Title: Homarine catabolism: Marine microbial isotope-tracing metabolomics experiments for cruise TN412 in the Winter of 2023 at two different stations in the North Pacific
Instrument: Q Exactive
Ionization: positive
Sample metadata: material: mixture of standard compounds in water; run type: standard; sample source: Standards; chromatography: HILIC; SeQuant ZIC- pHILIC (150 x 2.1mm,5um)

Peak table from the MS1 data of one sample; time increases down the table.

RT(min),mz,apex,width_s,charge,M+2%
1.07,358.918,3.8e4,11,-,-
1.07,93.045,2.8e4,36,-,-
1.07,643.839,2.8e4,10,-,-
1.09,168.069,2.9e4,19,-,-
1.10,288.290,3.2e4,11,-,-
1.10,163.075,2.8e4,28,-,-
1.10,536.166,2.7e4,26,-,-
1.12,228.232,3.7e4,41,-,-
1.12,355.368,2.9e4,7,-,-
1.12,155.107,2.9e4,14,-,-
1.13,354.051,3.1e4,15,-,-
1.13,125.096,2.8e4,6,-,-
1.15,405.200,3.1e4,32,-,-
1.16,117.066,3.5e4,9,-,-
1.16,143.107,2.8e4,21,-,-
1.16,215.088,2.7e4,6,-,-
1.18,73.065,8.1e4,74,-,-
1.18,285.181,2.8e4,7,-,-
1.21,554.176,7.8e4,6,1,-
1.21,105.045,5.2e4,9,-,-
1.21,480.157,5.1e4,6,-,-
1.21,463.131,4.2e4,6,-,-
1.21,702.213,4.0e4,6,-,-
1.21,167.107,3.2e4,30,-,-
1.22,584.401,2.0e5,7,1,-
1.22,496.348,1.5e5,10,1,-
1.22,628.195,5.9e4,5,1,-
1.22,389.112,5.5e4,7,-,-
1.22,279.159,5.4e4,24,-,-
1.22,371.101,4.6e4,6,-,-
1.22,164.136,3.0e4,33,-,-
1.22,452.322,2.7e4,10,-,-
1.24,568.406,8.4e4,9,1,-
1.24,776.233,2.9e4,5,-,-
1.24,335.979,2.8e4,10,-,-
1.24,116.053,2.7e4,9,-,-
1.25,219.048,4.2e4,8,-,-
1.25,105.045,3.9e4,4,-,-
1.27,460.270,6.4e4,31,-,-
1.27,488.181,4.8e4,14,-,-
1.27,297.083,4.1e4,12,-,-
1.27,313.996,3.2e4,42,-,-
1.27,265.104,3.0e4,17,-,-
1.27,521.358,2.8e4,9,-,-
1.27,132.102,2.6e4,24,-,-
1.29,223.064,6.7e4,17,-,-
1.30,569.098,2.8e4,12,-,-
1.32,61.040,1.4e5,83,-,-
1.32,65.027,2.8e4,43,-,-
1.32,257.267,2.7e4,15,-,-
1.33,91.055,2.1e5,18,-,-
1.33,592.174,1.1e5,15,1,-
1.33,153.139,4.4e4,145,-,-
1.33,324.217,3.9e4,22,-,-
1.35,564.143,1.6e5,14,1,23
1.35,484.312,3.2e4,13,-,-
1.36,136.112,2.6e4,7,-,-
1.38,220.133,6.2e4,56,-,-
1.39,356.156,1.3e5,17,1,-
1.39,708.512,3.6e4,8,-,-
1.39,141.091,2.9e4,32,-,-
1.41,93.070,1.9e5,116,-,-
1.41,432.238,7.9e4,21,-,-
1.41,328.125,4.7e4,13,-,-
1.41,160.097,3.5e4,27,-,-
1.42,117.102,4.6e4,69,-,-
1.42,105.074,3.6e4,23,-,-
1.42,112.002,2.7e4,8,-,-
1.45,133.032,6.8e4,11,-,-
1.45,112.200,2.8e4,17,-,-
1.47,283.067,5.9e4,11,-,-
1.48,205.144,1.4e5,11,-,-
1.48,306.191,1.2e5,19,-,-
1.48,459.056,1.1e5,10,-,-
1.48,265.056,9.5e4,8,-,-
1.48,112.050,8.8e4,6,-,-
1.48,322.223,8.7e4,24,-,-
1.48,222.170,7.7e4,11,-,-
1.48,370.135,7.6e4,8,-,-
1.48,191.118,5.2e4,17,-,-
1.48,276.181,4.4e4,18,-,-
1.48,249.117,3.1e4,9,-,-
1.50,415.092,9.9e4,11,-,-
1.50,267.952,4.9e4,6,-,-
1.50,348.165,4.6e4,16,-,-
1.50,265.954,3.6e4,5,-,-
1.50,320.134,3.5e4,15,-,-
1.50,157.086,3.0e4,18,-,-
1.50,105.070,2.7e4,12,-,-
1.51,85.065,2.0e5,30,-,-
1.51,394.244,1.7e5,9,1,-
1.51,306.155,1.0e5,19,-,-
1.51,408.223,7.8e4,12,-,-
1.51,397.263,5.8e4,12,-,-
1.51,219.123,4.7e4,9,-,-
1.51,112.176,4.3e4,15,-,-
1.51,387.180,4.0e4,11,-,-
1.51,290.196,3.7e4,4,-,-
1.51,278.196,3.4e4,5,-,-
1.51,142.123,3.2e4,23,-,-
